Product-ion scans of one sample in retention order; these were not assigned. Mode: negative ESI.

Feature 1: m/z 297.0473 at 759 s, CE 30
mz	57.0408	118.0291	119.0217	162.0001	232.9246	264.9834	273.0000	281.0156	297.0474
Abundance	194	188	177	253	229	229	239	378	999

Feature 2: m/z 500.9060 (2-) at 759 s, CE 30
mz	75.9076	94.4999	96.0527	122.2833	124.4957	230.3487	272.3824	279.0997	302.5956	370.7658	401.4805	700.3256
Abundance	216	213	201	190	222	201	207	178	999	232	222	367

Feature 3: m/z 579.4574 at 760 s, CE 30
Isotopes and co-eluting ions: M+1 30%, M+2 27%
mz	61.9872	76.0107	91.0209	108.0308	122.0077	204.9755	278.9799	335.9635	346.9558	380.8607
Abundance	767	744	997	708	758	745	951	786	756	999

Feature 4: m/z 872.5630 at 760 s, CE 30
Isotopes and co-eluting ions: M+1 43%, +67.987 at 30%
mz	60.9652	71.9279	112.9845	196.9592	313.8528	365.0851	484.3703	539.0890	861.3671
Abundance	79	92	999	80	94	94	97	87	88

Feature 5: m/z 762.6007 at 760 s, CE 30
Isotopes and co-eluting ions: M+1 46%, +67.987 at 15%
mz	61.9117	61.9872	76.9017	76.9272	82.8687	89.9595	364.1584	377.0105	398.7238
Abundance	43	999	37	39	35	43	55	40	41

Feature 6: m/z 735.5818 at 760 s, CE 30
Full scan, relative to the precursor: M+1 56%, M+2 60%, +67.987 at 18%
mz	61.9973	128.0097	159.9711	259.8333	265.2521	293.0368	321.0262	337.3486	458.8439	582.5728	627.9373	715.5804
Abundance	887	733	779	788	833	810	751	844	812	999	922	854

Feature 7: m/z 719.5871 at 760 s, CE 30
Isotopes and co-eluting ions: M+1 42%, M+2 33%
mz	61.9873	97.8995	101.0769	190.9834	248.9152	255.2336	256.2368	323.1929	327.3548	342.9838	699.8846
Abundance	834	362	344	343	405	999	718	370	404	347	533

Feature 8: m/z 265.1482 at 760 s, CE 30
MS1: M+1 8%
mz	73.0050	96.9589	161.9970	177.8521	265.1478
Abundance	32	87	33	42	999

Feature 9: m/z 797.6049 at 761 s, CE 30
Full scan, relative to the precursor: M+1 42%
mz	112.9845	117.9610	156.9437	166.0590	217.9870	241.2175	247.8970	288.2925	433.7092	535.0977	535.9370	647.8265	700.2628	740.8731	792.5711
Abundance	129	74	73	77	79	279	85	999	86	80	75	92	100	81	82

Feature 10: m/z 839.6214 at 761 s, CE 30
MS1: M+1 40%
mz	100.9326	115.9197	130.0357	158.9747	208.1460	211.2113	211.2243	268.1613	350.8850	494.3838	564.1798	711.9091
Abundance	505	999	167	321	154	649	881	146	157	162	192	167

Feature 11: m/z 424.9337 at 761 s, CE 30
mz	59.0127	98.8778	161.9989	271.9797	374.2907	379.3942	381.3738	395.3889	417.3344
Abundance	999	138	161	146	131	207	181	598	147

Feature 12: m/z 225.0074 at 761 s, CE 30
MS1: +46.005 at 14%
mz	68.0349	76.9257	94.0364	135.0658	164.8944	208.9758	213.0708	213.0831	225.0072
Abundance	31	34	35	46	57	149	89	133	999

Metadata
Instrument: Thermo Q Exactive HF-X Orbitrap
Run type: pooled QC
Method: reversed phase C30, polarity switching
Sample: sample source: Plasma VLDL Fraction; sec fraction: QC Pool; chromatography: Reversed phase; Thermo Accucore C30 (150 x 2.1 mm, 2.6 µm); material: Blood (plasma)
Data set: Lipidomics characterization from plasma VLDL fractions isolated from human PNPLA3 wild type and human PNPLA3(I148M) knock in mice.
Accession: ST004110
